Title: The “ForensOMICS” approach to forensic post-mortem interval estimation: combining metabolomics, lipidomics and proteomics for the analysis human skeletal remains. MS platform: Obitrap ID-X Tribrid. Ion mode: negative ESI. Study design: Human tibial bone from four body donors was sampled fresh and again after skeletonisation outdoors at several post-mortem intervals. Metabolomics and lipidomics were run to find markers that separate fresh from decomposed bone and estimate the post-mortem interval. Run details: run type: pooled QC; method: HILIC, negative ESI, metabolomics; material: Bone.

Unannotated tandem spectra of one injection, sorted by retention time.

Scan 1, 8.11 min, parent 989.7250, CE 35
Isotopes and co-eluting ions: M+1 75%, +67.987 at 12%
BEGIN PEAKS
mass_to_charge: 119.895, height: 15
mass_to_charge: 147.044, height: 19
mass_to_charge: 153.035, height: 17
mass_to_charge: 181.184, height: 20
mass_to_charge: 186.077, height: 19
mass_to_charge: 190.922, height: 19
mass_to_charge: 191.818, height: 18
mass_to_charge: 220.895, height: 20
mass_to_charge: 281.247, height: 60
mass_to_charge: 498.923, height: 20
mass_to_charge: 500.218, height: 21
mass_to_charge: 799.433, height: 23
mass_to_charge: 943.687, height: 100
mass_to_charge: 943.783, height: 50
END PEAKS

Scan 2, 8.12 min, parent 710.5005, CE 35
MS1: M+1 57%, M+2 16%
BEGIN PEAKS
mass_to_charge: 100.934, height: 83
mass_to_charge: 112.986, height: 22
mass_to_charge: 115.921, height: 33
mass_to_charge: 158.976, height: 100
mass_to_charge: 268.281, height: 12
mass_to_charge: 318.894, height: 11
mass_to_charge: 379.411, height: 11
mass_to_charge: 456.971, height: 11
mass_to_charge: 579.318, height: 13
END PEAKS

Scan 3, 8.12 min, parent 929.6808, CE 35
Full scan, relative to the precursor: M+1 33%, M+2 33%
BEGIN PEAKS
mass_to_charge: 94.096, height: 43
mass_to_charge: 95.003, height: 46
mass_to_charge: 100.076, height: 53
mass_to_charge: 104.142, height: 55
mass_to_charge: 121.988, height: 73
mass_to_charge: 275.094, height: 97
mass_to_charge: 432.039, height: 89
mass_to_charge: 727.805, height: 86
mass_to_charge: 740.278, height: 96
mass_to_charge: 865.648, height: 100
END PEAKS

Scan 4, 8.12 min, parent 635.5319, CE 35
BEGIN PEAKS
mass_to_charge: 78.902, height: 13
mass_to_charge: 122.047, height: 16
mass_to_charge: 143.119, height: 14
mass_to_charge: 190.183, height: 17
mass_to_charge: 200.949, height: 15
mass_to_charge: 260.233, height: 14
mass_to_charge: 281.247, height: 31
mass_to_charge: 299.257, height: 21
mass_to_charge: 307.263, height: 94
mass_to_charge: 351.694, height: 14
mass_to_charge: 589.518, height: 100
END PEAKS

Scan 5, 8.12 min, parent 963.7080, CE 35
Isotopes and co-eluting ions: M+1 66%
BEGIN PEAKS
mass_to_charge: 224.861, height: 27
mass_to_charge: 235.067, height: 29
mass_to_charge: 255.231, height: 81
mass_to_charge: 267.936, height: 39
mass_to_charge: 281.247, height: 44
mass_to_charge: 316.121, height: 32
mass_to_charge: 321.351, height: 30
mass_to_charge: 363.064, height: 32
mass_to_charge: 651.164, height: 32
mass_to_charge: 674.098, height: 36
mass_to_charge: 718.410, height: 32
mass_to_charge: 775.763, height: 31
mass_to_charge: 795.560, height: 56
mass_to_charge: 917.670, height: 100
END PEAKS

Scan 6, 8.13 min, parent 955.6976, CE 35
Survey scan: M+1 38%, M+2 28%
BEGIN PEAKS
mass_to_charge: 118.098, height: 5
mass_to_charge: 121.964, height: 6
mass_to_charge: 121.970, height: 5
mass_to_charge: 253.921, height: 7
mass_to_charge: 274.110, height: 6
mass_to_charge: 286.139, height: 7
mass_to_charge: 339.122, height: 7
mass_to_charge: 703.860, height: 8
mass_to_charge: 777.540, height: 40
mass_to_charge: 808.008, height: 7
mass_to_charge: 819.581, height: 24
mass_to_charge: 909.645, height: 100
mass_to_charge: 955.707, height: 14
END PEAKS

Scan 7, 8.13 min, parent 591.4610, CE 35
BEGIN PEAKS
mass_to_charge: 102.876, height: 100
mass_to_charge: 144.000, height: 71
mass_to_charge: 175.027, height: 72
mass_to_charge: 304.172, height: 99
mass_to_charge: 357.331, height: 73
mass_to_charge: 364.082, height: 86
mass_to_charge: 386.763, height: 76
mass_to_charge: 390.912, height: 78
END PEAKS

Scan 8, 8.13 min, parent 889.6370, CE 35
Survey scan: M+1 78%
BEGIN PEAKS
mass_to_charge: 122.010, height: 70
mass_to_charge: 128.959, height: 50
mass_to_charge: 135.168, height: 60
mass_to_charge: 168.188, height: 59
mass_to_charge: 194.919, height: 61
mass_to_charge: 225.070, height: 72
mass_to_charge: 494.152, height: 68
mass_to_charge: 630.207, height: 100
mass_to_charge: 783.784, height: 76
mass_to_charge: 791.895, height: 95
END PEAKS

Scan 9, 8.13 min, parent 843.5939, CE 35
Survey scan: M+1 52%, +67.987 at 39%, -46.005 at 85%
BEGIN PEAKS
mass_to_charge: 100.933, height: 79
mass_to_charge: 111.081, height: 64
mass_to_charge: 150.162, height: 52
mass_to_charge: 220.093, height: 58
mass_to_charge: 281.247, height: 100
mass_to_charge: 322.305, height: 59
mass_to_charge: 374.904, height: 59
mass_to_charge: 389.847, height: 61
mass_to_charge: 637.381, height: 75
mass_to_charge: 747.268, height: 70
END PEAKS

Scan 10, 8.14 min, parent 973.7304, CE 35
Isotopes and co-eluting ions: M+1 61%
BEGIN PEAKS
mass_to_charge: 122.009, height: 11
mass_to_charge: 135.826, height: 10
mass_to_charge: 149.068, height: 13
mass_to_charge: 228.062, height: 15
mass_to_charge: 238.013, height: 13
mass_to_charge: 281.247, height: 42
mass_to_charge: 293.872, height: 13
mass_to_charge: 446.086, height: 12
mass_to_charge: 518.920, height: 14
mass_to_charge: 777.550, height: 32
mass_to_charge: 794.552, height: 18
mass_to_charge: 795.562, height: 100
mass_to_charge: 909.645, height: 30
mass_to_charge: 941.467, height: 17
END PEAKS

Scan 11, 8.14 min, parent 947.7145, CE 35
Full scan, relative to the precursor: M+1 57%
BEGIN PEAKS
mass_to_charge: 101.933, height: 55
mass_to_charge: 112.985, height: 60
mass_to_charge: 125.055, height: 65
mass_to_charge: 132.153, height: 68
mass_to_charge: 192.002, height: 78
mass_to_charge: 236.130, height: 94
mass_to_charge: 241.226, height: 100
mass_to_charge: 423.723, height: 95
END PEAKS

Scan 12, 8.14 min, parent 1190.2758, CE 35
BEGIN PEAKS
mass_to_charge: 122.140, height: 90
mass_to_charge: 185.121, height: 73
mass_to_charge: 338.904, height: 100
mass_to_charge: 574.676, height: 85
mass_to_charge: 738.990, height: 100
mass_to_charge: 810.969, height: 96
mass_to_charge: 835.762, height: 89
mass_to_charge: 884.806, height: 98
mass_to_charge: 1179.954, height: 97
END PEAKS

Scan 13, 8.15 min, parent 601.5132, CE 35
BEGIN PEAKS
mass_to_charge: 86.033, height: 79
mass_to_charge: 87.994, height: 83
mass_to_charge: 123.992, height: 81
mass_to_charge: 139.918, height: 81
mass_to_charge: 170.997, height: 79
mass_to_charge: 216.188, height: 89
mass_to_charge: 253.749, height: 81
mass_to_charge: 308.291, height: 88
mass_to_charge: 465.271, height: 100
mass_to_charge: 583.285, height: 94
END PEAKS

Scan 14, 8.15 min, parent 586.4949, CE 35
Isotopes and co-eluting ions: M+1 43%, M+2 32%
BEGIN PEAKS
mass_to_charge: 107.847, height: 34
mass_to_charge: 108.110, height: 34
mass_to_charge: 115.038, height: 29
mass_to_charge: 143.057, height: 37
mass_to_charge: 269.805, height: 37
mass_to_charge: 382.308, height: 38
mass_to_charge: 480.294, height: 62
mass_to_charge: 514.726, height: 34
mass_to_charge: 540.352, height: 93
mass_to_charge: 540.525, height: 100
mass_to_charge: 586.495, height: 69
END PEAKS

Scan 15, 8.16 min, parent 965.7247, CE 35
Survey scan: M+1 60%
BEGIN PEAKS
mass_to_charge: 153.200, height: 22
mass_to_charge: 208.000, height: 27
mass_to_charge: 238.887, height: 28
mass_to_charge: 255.232, height: 100
mass_to_charge: 281.247, height: 53
mass_to_charge: 289.753, height: 32
mass_to_charge: 293.210, height: 60
mass_to_charge: 295.226, height: 48
mass_to_charge: 297.241, height: 35
mass_to_charge: 312.988, height: 27
mass_to_charge: 372.367, height: 32
mass_to_charge: 603.776, height: 36
mass_to_charge: 812.864, height: 35
mass_to_charge: 953.715, height: 32
END PEAKS

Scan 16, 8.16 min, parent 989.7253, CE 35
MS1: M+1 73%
BEGIN PEAKS
mass_to_charge: 109.046, height: 22
mass_to_charge: 113.891, height: 26
mass_to_charge: 113.984, height: 30
mass_to_charge: 119.047, height: 27
mass_to_charge: 122.061, height: 35
mass_to_charge: 122.066, height: 37
mass_to_charge: 130.061, height: 28
mass_to_charge: 139.141, height: 30
mass_to_charge: 168.121, height: 32
mass_to_charge: 281.247, height: 97
mass_to_charge: 293.212, height: 50
mass_to_charge: 509.577, height: 45
mass_to_charge: 943.686, height: 93
mass_to_charge: 943.782, height: 100
END PEAKS

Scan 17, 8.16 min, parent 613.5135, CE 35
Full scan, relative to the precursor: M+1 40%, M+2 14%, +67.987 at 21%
BEGIN PEAKS
mass_to_charge: 87.009, height: 75
mass_to_charge: 93.116, height: 85
mass_to_charge: 121.970, height: 100
mass_to_charge: 204.052, height: 74
mass_to_charge: 275.710, height: 70
END PEAKS

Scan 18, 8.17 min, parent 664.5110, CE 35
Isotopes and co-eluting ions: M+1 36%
BEGIN PEAKS
mass_to_charge: 80.073, height: 13
mass_to_charge: 112.985, height: 100
mass_to_charge: 238.079, height: 14
mass_to_charge: 260.856, height: 15
mass_to_charge: 265.180, height: 16
mass_to_charge: 395.063, height: 16
mass_to_charge: 484.250, height: 17
mass_to_charge: 534.031, height: 14
mass_to_charge: 596.616, height: 16
END PEAKS

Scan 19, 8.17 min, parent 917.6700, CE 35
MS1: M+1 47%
BEGIN PEAKS
mass_to_charge: 100.103, height: 50
mass_to_charge: 108.027, height: 59
mass_to_charge: 123.854, height: 65
mass_to_charge: 129.165, height: 66
mass_to_charge: 153.120, height: 77
mass_to_charge: 192.804, height: 89
mass_to_charge: 203.092, height: 98
mass_to_charge: 224.968, height: 83
mass_to_charge: 261.060, height: 81
mass_to_charge: 289.874, height: 100
mass_to_charge: 731.114, height: 98
END PEAKS

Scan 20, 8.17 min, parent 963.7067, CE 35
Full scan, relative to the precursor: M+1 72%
BEGIN PEAKS
mass_to_charge: 122.008, height: 10
mass_to_charge: 153.006, height: 8
mass_to_charge: 253.216, height: 16
mass_to_charge: 255.232, height: 20
mass_to_charge: 258.286, height: 12
mass_to_charge: 319.928, height: 11
mass_to_charge: 321.145, height: 11
mass_to_charge: 358.090, height: 11
mass_to_charge: 635.806, height: 12
mass_to_charge: 646.211, height: 13
mass_to_charge: 795.559, height: 21
mass_to_charge: 917.673, height: 100
END PEAKS

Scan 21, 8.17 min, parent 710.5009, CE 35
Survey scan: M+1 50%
BEGIN PEAKS
mass_to_charge: 100.934, height: 100
mass_to_charge: 112.986, height: 36
mass_to_charge: 115.921, height: 28
mass_to_charge: 119.078, height: 19
mass_to_charge: 158.976, height: 74
mass_to_charge: 174.998, height: 18
mass_to_charge: 277.907, height: 22
mass_to_charge: 461.441, height: 23
mass_to_charge: 509.266, height: 21
mass_to_charge: 683.068, height: 22
END PEAKS

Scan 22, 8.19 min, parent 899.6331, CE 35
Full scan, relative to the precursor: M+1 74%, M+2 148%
BEGIN PEAKS
mass_to_charge: 93.904, height: 48
mass_to_charge: 97.041, height: 53
mass_to_charge: 113.893, height: 54
mass_to_charge: 139.006, height: 93
mass_to_charge: 226.192, height: 77
mass_to_charge: 227.938, height: 89
mass_to_charge: 251.851, height: 88
mass_to_charge: 275.729, height: 80
mass_to_charge: 409.786, height: 85
mass_to_charge: 467.964, height: 80
mass_to_charge: 641.859, height: 82
mass_to_charge: 646.966, height: 81
mass_to_charge: 652.180, height: 100
mass_to_charge: 716.337, height: 89
END PEAKS

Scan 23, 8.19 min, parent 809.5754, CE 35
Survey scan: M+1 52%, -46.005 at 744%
BEGIN PEAKS
mass_to_charge: 115.836, height: 35
mass_to_charge: 122.013, height: 35
mass_to_charge: 125.097, height: 45
mass_to_charge: 168.836, height: 44
mass_to_charge: 207.997, height: 50
mass_to_charge: 521.928, height: 49
mass_to_charge: 574.571, height: 49
mass_to_charge: 631.523, height: 100
mass_to_charge: 673.359, height: 56
mass_to_charge: 679.453, height: 53
mass_to_charge: 749.576, height: 96
mass_to_charge: 763.612, height: 79
mass_to_charge: 773.089, height: 58
mass_to_charge: 782.863, height: 52
END PEAKS

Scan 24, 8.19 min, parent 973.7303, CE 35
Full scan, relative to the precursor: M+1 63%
BEGIN PEAKS
mass_to_charge: 162.213, height: 13
mass_to_charge: 163.834, height: 15
mass_to_charge: 164.945, height: 14
mass_to_charge: 195.027, height: 15
mass_to_charge: 206.114, height: 16
mass_to_charge: 281.247, height: 45
mass_to_charge: 304.807, height: 16
mass_to_charge: 366.992, height: 22
mass_to_charge: 713.833, height: 20
mass_to_charge: 777.548, height: 49
mass_to_charge: 795.561, height: 100
END PEAKS

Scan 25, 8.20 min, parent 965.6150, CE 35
BEGIN PEAKS
mass_to_charge: 112.985, height: 85
mass_to_charge: 143.190, height: 31
mass_to_charge: 200.790, height: 36
mass_to_charge: 234.939, height: 50
mass_to_charge: 237.849, height: 40
mass_to_charge: 255.231, height: 100
mass_to_charge: 281.247, height: 43
mass_to_charge: 282.997, height: 35
mass_to_charge: 295.227, height: 56
mass_to_charge: 481.185, height: 36
mass_to_charge: 491.731, height: 40
mass_to_charge: 565.623, height: 46
mass_to_charge: 663.238, height: 43
mass_to_charge: 713.044, height: 42
END PEAKS

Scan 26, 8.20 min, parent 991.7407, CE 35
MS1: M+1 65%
BEGIN PEAKS
mass_to_charge: 133.887, height: 23
mass_to_charge: 172.172, height: 16
mass_to_charge: 205.101, height: 20
mass_to_charge: 281.247, height: 100
mass_to_charge: 293.211, height: 33
mass_to_charge: 295.226, height: 43
mass_to_charge: 569.659, height: 22
mass_to_charge: 697.922, height: 21
mass_to_charge: 739.370, height: 22
mass_to_charge: 780.053, height: 27
mass_to_charge: 804.825, height: 23
END PEAKS

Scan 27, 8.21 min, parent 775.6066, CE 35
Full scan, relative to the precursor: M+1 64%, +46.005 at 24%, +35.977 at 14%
BEGIN PEAKS
mass_to_charge: 111.081, height: 53
mass_to_charge: 137.096, height: 10
mass_to_charge: 173.081, height: 17
mass_to_charge: 229.107, height: 11
mass_to_charge: 247.117, height: 13
mass_to_charge: 281.247, height: 100
mass_to_charge: 305.855, height: 7
mass_to_charge: 463.285, height: 11
mass_to_charge: 464.286, height: 14
mass_to_charge: 511.362, height: 93
mass_to_charge: 596.381, height: 13
mass_to_charge: 597.383, height: 25
mass_to_charge: 729.483, height: 33
mass_to_charge: 775.606, height: 95
END PEAKS

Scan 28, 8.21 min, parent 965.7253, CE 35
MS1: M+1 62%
BEGIN PEAKS
mass_to_charge: 102.874, height: 29
mass_to_charge: 112.985, height: 95
mass_to_charge: 200.969, height: 41
mass_to_charge: 217.797, height: 41
mass_to_charge: 255.231, height: 100
mass_to_charge: 279.800, height: 51
mass_to_charge: 323.051, height: 49
mass_to_charge: 425.987, height: 47
mass_to_charge: 596.218, height: 49
mass_to_charge: 684.605, height: 46
mass_to_charge: 741.742, height: 53
mass_to_charge: 770.624, height: 67
mass_to_charge: 795.246, height: 48
END PEAKS

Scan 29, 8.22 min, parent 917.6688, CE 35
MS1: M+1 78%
BEGIN PEAKS
mass_to_charge: 122.010, height: 67
mass_to_charge: 218.060, height: 67
mass_to_charge: 281.247, height: 100
mass_to_charge: 326.072, height: 71
mass_to_charge: 338.043, height: 71
mass_to_charge: 727.386, height: 72
mass_to_charge: 842.413, height: 81
END PEAKS

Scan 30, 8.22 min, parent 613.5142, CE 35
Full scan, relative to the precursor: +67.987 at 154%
BEGIN PEAKS
mass_to_charge: 78.882, height: 99
mass_to_charge: 85.927, height: 83
mass_to_charge: 122.019, height: 100
mass_to_charge: 180.104, height: 89
END PEAKS

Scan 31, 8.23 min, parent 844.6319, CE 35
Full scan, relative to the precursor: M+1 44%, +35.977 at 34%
BEGIN PEAKS
mass_to_charge: 115.934, height: 55
mass_to_charge: 119.875, height: 53
mass_to_charge: 121.128, height: 56
mass_to_charge: 122.023, height: 60
mass_to_charge: 127.003, height: 54
mass_to_charge: 133.055, height: 58
mass_to_charge: 134.145, height: 55
mass_to_charge: 137.107, height: 56
mass_to_charge: 146.041, height: 70
mass_to_charge: 224.051, height: 89
mass_to_charge: 254.909, height: 81
mass_to_charge: 276.030, height: 76
mass_to_charge: 323.055, height: 100
mass_to_charge: 573.018, height: 88
END PEAKS

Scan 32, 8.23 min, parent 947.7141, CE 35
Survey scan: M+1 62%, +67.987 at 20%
BEGIN PEAKS
mass_to_charge: 102.108, height: 43
mass_to_charge: 103.002, height: 61
mass_to_charge: 114.046, height: 46
mass_to_charge: 121.911, height: 50
mass_to_charge: 122.066, height: 52
mass_to_charge: 133.121, height: 51
mass_to_charge: 173.213, height: 57
mass_to_charge: 187.793, height: 61
mass_to_charge: 193.903, height: 69
mass_to_charge: 234.297, height: 79
mass_to_charge: 439.256, height: 73
mass_to_charge: 503.038, height: 91
mass_to_charge: 879.551, height: 100
END PEAKS

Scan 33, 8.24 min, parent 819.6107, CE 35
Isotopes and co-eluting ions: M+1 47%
BEGIN PEAKS
mass_to_charge: 144.031, height: 7
mass_to_charge: 168.042, height: 10
mass_to_charge: 180.851, height: 7
mass_to_charge: 199.216, height: 8
mass_to_charge: 200.142, height: 8
mass_to_charge: 470.815, height: 9
mass_to_charge: 574.525, height: 11
mass_to_charge: 769.620, height: 100
END PEAKS

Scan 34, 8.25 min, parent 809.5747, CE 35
BEGIN PEAKS
mass_to_charge: 97.065, height: 3
mass_to_charge: 125.096, height: 55
mass_to_charge: 187.096, height: 15
mass_to_charge: 243.122, height: 6
mass_to_charge: 255.231, height: 29
mass_to_charge: 261.133, height: 10
mass_to_charge: 281.247, height: 31
mass_to_charge: 499.362, height: 26
mass_to_charge: 525.377, height: 24
mass_to_charge: 763.606, height: 100
END PEAKS

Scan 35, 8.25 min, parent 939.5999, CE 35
BEGIN PEAKS
mass_to_charge: 103.878, height: 9
mass_to_charge: 104.006, height: 9
mass_to_charge: 112.985, height: 100
mass_to_charge: 158.971, height: 12
mass_to_charge: 180.972, height: 15
mass_to_charge: 183.186, height: 19
mass_to_charge: 242.897, height: 17
mass_to_charge: 260.921, height: 17
mass_to_charge: 345.885, height: 15
mass_to_charge: 364.972, height: 16
mass_to_charge: 687.934, height: 16
mass_to_charge: 743.606, height: 68
mass_to_charge: 761.419, height: 19
mass_to_charge: 893.616, height: 32
END PEAKS

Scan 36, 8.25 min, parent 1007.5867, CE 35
BEGIN PEAKS
mass_to_charge: 107.922, height: 20
mass_to_charge: 112.985, height: 100
mass_to_charge: 149.877, height: 25
mass_to_charge: 194.102, height: 28
mass_to_charge: 248.959, height: 31
mass_to_charge: 263.090, height: 31
mass_to_charge: 416.676, height: 29
mass_to_charge: 517.711, height: 34
END PEAKS

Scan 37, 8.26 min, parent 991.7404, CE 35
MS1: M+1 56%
BEGIN PEAKS
mass_to_charge: 98.093, height: 9
mass_to_charge: 101.074, height: 12
mass_to_charge: 112.985, height: 40
mass_to_charge: 113.038, height: 11
mass_to_charge: 122.023, height: 13
mass_to_charge: 169.978, height: 18
mass_to_charge: 185.234, height: 16
mass_to_charge: 281.247, height: 100
mass_to_charge: 293.210, height: 27
mass_to_charge: 295.226, height: 40
mass_to_charge: 309.204, height: 20
mass_to_charge: 709.816, height: 21
mass_to_charge: 855.533, height: 24
END PEAKS

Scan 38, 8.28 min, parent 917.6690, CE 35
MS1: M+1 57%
BEGIN PEAKS
mass_to_charge: 108.028, height: 49
mass_to_charge: 145.183, height: 73
mass_to_charge: 171.944, height: 80
mass_to_charge: 222.107, height: 82
mass_to_charge: 263.899, height: 92
mass_to_charge: 265.155, height: 83
mass_to_charge: 281.248, height: 100
mass_to_charge: 310.367, height: 84
mass_to_charge: 797.030, height: 95
mass_to_charge: 908.091, height: 90
END PEAKS

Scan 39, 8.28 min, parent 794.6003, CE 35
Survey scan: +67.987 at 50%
BEGIN PEAKS
mass_to_charge: 97.949, height: 5
mass_to_charge: 110.991, height: 5
mass_to_charge: 144.046, height: 6
mass_to_charge: 168.042, height: 9
mass_to_charge: 175.009, height: 8
mass_to_charge: 224.119, height: 9
mass_to_charge: 237.216, height: 8
mass_to_charge: 279.184, height: 9
mass_to_charge: 452.066, height: 10
mass_to_charge: 485.067, height: 11
mass_to_charge: 513.210, height: 10
mass_to_charge: 629.514, height: 9
mass_to_charge: 744.608, height: 100
mass_to_charge: 748.601, height: 10
END PEAKS

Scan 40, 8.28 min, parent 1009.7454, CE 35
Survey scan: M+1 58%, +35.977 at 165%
BEGIN PEAKS
mass_to_charge: 112.985, height: 79
mass_to_charge: 114.002, height: 53
mass_to_charge: 114.008, height: 54
mass_to_charge: 119.058, height: 55
mass_to_charge: 152.070, height: 65
mass_to_charge: 174.196, height: 64
mass_to_charge: 209.911, height: 81
mass_to_charge: 691.229, height: 85
mass_to_charge: 760.796, height: 100
END PEAKS

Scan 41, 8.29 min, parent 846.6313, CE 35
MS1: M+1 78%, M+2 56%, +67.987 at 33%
BEGIN PEAKS
mass_to_charge: 123.053, height: 4
mass_to_charge: 123.058, height: 5
mass_to_charge: 126.169, height: 4
mass_to_charge: 152.856, height: 5
mass_to_charge: 168.042, height: 17
mass_to_charge: 183.987, height: 5
mass_to_charge: 292.358, height: 5
mass_to_charge: 370.447, height: 6
mass_to_charge: 380.354, height: 7
mass_to_charge: 392.716, height: 6
mass_to_charge: 427.752, height: 6
mass_to_charge: 796.638, height: 100
END PEAKS

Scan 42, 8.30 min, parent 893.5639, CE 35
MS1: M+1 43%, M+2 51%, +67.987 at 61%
BEGIN PEAKS
mass_to_charge: 100.964, height: 5
mass_to_charge: 101.121, height: 5
mass_to_charge: 121.958, height: 7
mass_to_charge: 123.145, height: 5
mass_to_charge: 225.234, height: 7
mass_to_charge: 236.986, height: 8
mass_to_charge: 253.038, height: 10
mass_to_charge: 271.048, height: 20
mass_to_charge: 285.138, height: 8
mass_to_charge: 385.921, height: 10
mass_to_charge: 562.700, height: 9
mass_to_charge: 609.330, height: 14
mass_to_charge: 711.249, height: 11
mass_to_charge: 893.563, height: 100
END PEAKS

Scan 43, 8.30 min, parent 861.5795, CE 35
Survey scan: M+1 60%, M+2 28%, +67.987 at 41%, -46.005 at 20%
BEGIN PEAKS
mass_to_charge: 96.959, height: 100
mass_to_charge: 102.956, height: 32
mass_to_charge: 128.948, height: 25
mass_to_charge: 135.961, height: 24
mass_to_charge: 152.931, height: 31
mass_to_charge: 164.814, height: 35
mass_to_charge: 426.851, height: 36
mass_to_charge: 542.646, height: 41
mass_to_charge: 801.644, height: 81
mass_to_charge: 815.636, height: 49
mass_to_charge: 824.488, height: 40
END PEAKS

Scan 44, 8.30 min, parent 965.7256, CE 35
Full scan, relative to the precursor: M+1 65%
BEGIN PEAKS
mass_to_charge: 104.062, height: 8
mass_to_charge: 112.985, height: 19
mass_to_charge: 117.051, height: 8
mass_to_charge: 118.904, height: 9
mass_to_charge: 242.139, height: 11
mass_to_charge: 255.231, height: 100
mass_to_charge: 293.211, height: 25
mass_to_charge: 295.226, height: 33
mass_to_charge: 388.654, height: 12
mass_to_charge: 415.424, height: 11
mass_to_charge: 947.319, height: 15
END PEAKS

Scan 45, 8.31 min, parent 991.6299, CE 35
BEGIN PEAKS
mass_to_charge: 112.985, height: 92
mass_to_charge: 122.023, height: 10
mass_to_charge: 168.042, height: 13
mass_to_charge: 169.167, height: 12
mass_to_charge: 180.972, height: 25
mass_to_charge: 187.048, height: 12
mass_to_charge: 233.741, height: 14
mass_to_charge: 239.262, height: 12
mass_to_charge: 281.247, height: 100
mass_to_charge: 293.211, height: 16
mass_to_charge: 295.226, height: 33
mass_to_charge: 297.241, height: 16
mass_to_charge: 313.706, height: 14
mass_to_charge: 795.635, height: 82
END PEAKS

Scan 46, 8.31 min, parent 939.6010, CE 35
BEGIN PEAKS
mass_to_charge: 96.061, height: 24
mass_to_charge: 102.105, height: 24
mass_to_charge: 103.920, height: 26
mass_to_charge: 112.985, height: 98
mass_to_charge: 122.039, height: 34
mass_to_charge: 148.039, height: 40
mass_to_charge: 152.983, height: 35
mass_to_charge: 281.246, height: 48
mass_to_charge: 436.794, height: 57
mass_to_charge: 463.240, height: 47
mass_to_charge: 761.421, height: 95
mass_to_charge: 780.812, height: 46
mass_to_charge: 795.637, height: 91
mass_to_charge: 893.617, height: 100
END PEAKS

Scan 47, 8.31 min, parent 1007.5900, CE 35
BEGIN PEAKS
mass_to_charge: 112.985, height: 100
mass_to_charge: 170.974, height: 39
mass_to_charge: 229.867, height: 44
mass_to_charge: 373.229, height: 54
mass_to_charge: 552.554, height: 51
mass_to_charge: 692.091, height: 50
mass_to_charge: 943.783, height: 53
END PEAKS

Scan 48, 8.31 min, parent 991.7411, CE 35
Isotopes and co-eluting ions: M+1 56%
BEGIN PEAKS
mass_to_charge: 112.985, height: 100
mass_to_charge: 122.079, height: 13
mass_to_charge: 148.194, height: 11
mass_to_charge: 180.972, height: 16
mass_to_charge: 281.247, height: 97
mass_to_charge: 293.211, height: 43
mass_to_charge: 295.226, height: 30
mass_to_charge: 297.240, height: 14
mass_to_charge: 394.127, height: 13
mass_to_charge: 452.767, height: 11
mass_to_charge: 504.719, height: 12
mass_to_charge: 544.943, height: 13
mass_to_charge: 627.641, height: 12
mass_to_charge: 795.636, height: 82
END PEAKS

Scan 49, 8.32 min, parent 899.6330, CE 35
BEGIN PEAKS
mass_to_charge: 112.985, height: 39
mass_to_charge: 125.096, height: 29
mass_to_charge: 159.865, height: 7
mass_to_charge: 223.764, height: 8
mass_to_charge: 255.134, height: 8
mass_to_charge: 255.232, height: 16
mass_to_charge: 280.276, height: 10
mass_to_charge: 281.246, height: 22
mass_to_charge: 540.805, height: 10
mass_to_charge: 576.219, height: 10
mass_to_charge: 593.495, height: 11
mass_to_charge: 621.977, height: 11
mass_to_charge: 774.316, height: 10
mass_to_charge: 831.593, height: 100
END PEAKS

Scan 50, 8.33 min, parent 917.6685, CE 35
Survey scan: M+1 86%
BEGIN PEAKS
mass_to_charge: 115.076, height: 70
mass_to_charge: 120.850, height: 53
mass_to_charge: 121.088, height: 52
mass_to_charge: 177.969, height: 65
mass_to_charge: 282.250, height: 81
mass_to_charge: 328.256, height: 87
mass_to_charge: 895.822, height: 100
END PEAKS

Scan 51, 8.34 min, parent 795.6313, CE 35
BEGIN PEAKS
mass_to_charge: 111.081, height: 48
mass_to_charge: 229.279, height: 31
mass_to_charge: 244.224, height: 26
mass_to_charge: 255.231, height: 65
mass_to_charge: 281.246, height: 37
mass_to_charge: 312.961, height: 28
mass_to_charge: 387.941, height: 33
mass_to_charge: 485.346, height: 68
mass_to_charge: 511.359, height: 44
mass_to_charge: 610.530, height: 29
mass_to_charge: 673.620, height: 29
mass_to_charge: 743.602, height: 72
mass_to_charge: 749.590, height: 100
mass_to_charge: 754.210, height: 33
END PEAKS

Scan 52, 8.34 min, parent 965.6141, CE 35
BEGIN PEAKS
mass_to_charge: 112.985, height: 98
mass_to_charge: 188.806, height: 20
mass_to_charge: 200.168, height: 20
mass_to_charge: 204.831, height: 20
mass_to_charge: 250.178, height: 25
mass_to_charge: 255.231, height: 100
mass_to_charge: 281.246, height: 40
mass_to_charge: 293.210, height: 35
mass_to_charge: 295.225, height: 28
mass_to_charge: 320.026, height: 21
mass_to_charge: 596.782, height: 23
mass_to_charge: 599.745, height: 24
mass_to_charge: 769.621, height: 66
mass_to_charge: 779.558, height: 24
END PEAKS

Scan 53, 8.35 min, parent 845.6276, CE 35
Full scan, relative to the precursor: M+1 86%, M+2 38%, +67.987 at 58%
BEGIN PEAKS
mass_to_charge: 99.094, height: 5
mass_to_charge: 168.042, height: 13
mass_to_charge: 234.747, height: 9
mass_to_charge: 424.474, height: 10
mass_to_charge: 454.504, height: 9
mass_to_charge: 666.138, height: 11
mass_to_charge: 796.638, height: 100
END PEAKS

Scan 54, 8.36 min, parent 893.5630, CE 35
BEGIN PEAKS
mass_to_charge: 127.968, height: 20
mass_to_charge: 174.818, height: 21
mass_to_charge: 182.830, height: 20
mass_to_charge: 247.921, height: 21
mass_to_charge: 263.706, height: 22
mass_to_charge: 285.264, height: 30
mass_to_charge: 349.743, height: 24
mass_to_charge: 392.728, height: 27
mass_to_charge: 398.088, height: 27
mass_to_charge: 489.056, height: 27
mass_to_charge: 583.316, height: 29
mass_to_charge: 705.740, height: 25
mass_to_charge: 847.625, height: 29
mass_to_charge: 893.565, height: 100
END PEAKS

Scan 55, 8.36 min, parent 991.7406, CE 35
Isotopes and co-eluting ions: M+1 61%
BEGIN PEAKS
mass_to_charge: 112.985, height: 51
mass_to_charge: 180.972, height: 11
mass_to_charge: 249.765, height: 10
mass_to_charge: 255.231, height: 12
mass_to_charge: 255.907, height: 10
mass_to_charge: 281.247, height: 100
mass_to_charge: 291.194, height: 15
mass_to_charge: 293.211, height: 28
mass_to_charge: 295.227, height: 30
mass_to_charge: 297.242, height: 23
mass_to_charge: 353.943, height: 12
mass_to_charge: 771.177, height: 12
mass_to_charge: 788.233, height: 12
mass_to_charge: 795.634, height: 34
END PEAKS

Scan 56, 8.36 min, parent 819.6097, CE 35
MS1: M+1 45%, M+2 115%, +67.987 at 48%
BEGIN PEAKS
mass_to_charge: 152.121, height: 3
mass_to_charge: 168.042, height: 15
mass_to_charge: 223.955, height: 4
mass_to_charge: 282.276, height: 5
mass_to_charge: 302.731, height: 4
mass_to_charge: 302.899, height: 4
mass_to_charge: 374.983, height: 4
mass_to_charge: 484.178, height: 5
mass_to_charge: 590.593, height: 4
mass_to_charge: 641.533, height: 6
mass_to_charge: 769.619, height: 100
END PEAKS

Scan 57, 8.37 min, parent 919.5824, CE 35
BEGIN PEAKS
mass_to_charge: 158.975, height: 4
mass_to_charge: 219.831, height: 3
mass_to_charge: 221.056, height: 3
mass_to_charge: 255.838, height: 4
mass_to_charge: 320.666, height: 3
mass_to_charge: 325.318, height: 3
mass_to_charge: 371.806, height: 3
mass_to_charge: 381.859, height: 3
mass_to_charge: 550.717, height: 4
mass_to_charge: 609.328, height: 9
mass_to_charge: 609.510, height: 5
mass_to_charge: 741.604, height: 100
mass_to_charge: 873.701, height: 42
mass_to_charge: 919.578, height: 25
END PEAKS

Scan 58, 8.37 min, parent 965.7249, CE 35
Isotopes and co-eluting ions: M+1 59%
BEGIN PEAKS
mass_to_charge: 112.985, height: 100
mass_to_charge: 172.981, height: 21
mass_to_charge: 255.232, height: 64
mass_to_charge: 297.242, height: 32
mass_to_charge: 353.777, height: 31
mass_to_charge: 354.946, height: 27
mass_to_charge: 406.011, height: 32
mass_to_charge: 439.690, height: 32
mass_to_charge: 544.169, height: 29
mass_to_charge: 770.626, height: 69
mass_to_charge: 783.799, height: 31
END PEAKS

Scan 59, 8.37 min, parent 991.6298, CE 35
BEGIN PEAKS
mass_to_charge: 112.985, height: 36
mass_to_charge: 127.930, height: 9
mass_to_charge: 157.841, height: 12
mass_to_charge: 208.067, height: 12
mass_to_charge: 281.247, height: 100
mass_to_charge: 293.211, height: 13
mass_to_charge: 295.226, height: 28
mass_to_charge: 357.250, height: 13
mass_to_charge: 357.276, height: 13
mass_to_charge: 549.142, height: 16
mass_to_charge: 626.174, height: 14
mass_to_charge: 795.630, height: 36
mass_to_charge: 931.566, height: 15
mass_to_charge: 960.571, height: 13
END PEAKS

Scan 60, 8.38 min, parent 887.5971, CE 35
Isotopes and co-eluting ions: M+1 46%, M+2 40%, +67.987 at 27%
BEGIN PEAKS
mass_to_charge: 96.959, height: 45
mass_to_charge: 102.956, height: 100
mass_to_charge: 112.959, height: 52
mass_to_charge: 121.848, height: 49
mass_to_charge: 132.140, height: 62
mass_to_charge: 144.160, height: 66
mass_to_charge: 147.126, height: 77
mass_to_charge: 170.132, height: 80
mass_to_charge: 191.882, height: 70
mass_to_charge: 218.940, height: 77
mass_to_charge: 403.199, height: 81
mass_to_charge: 743.249, height: 92
END PEAKS
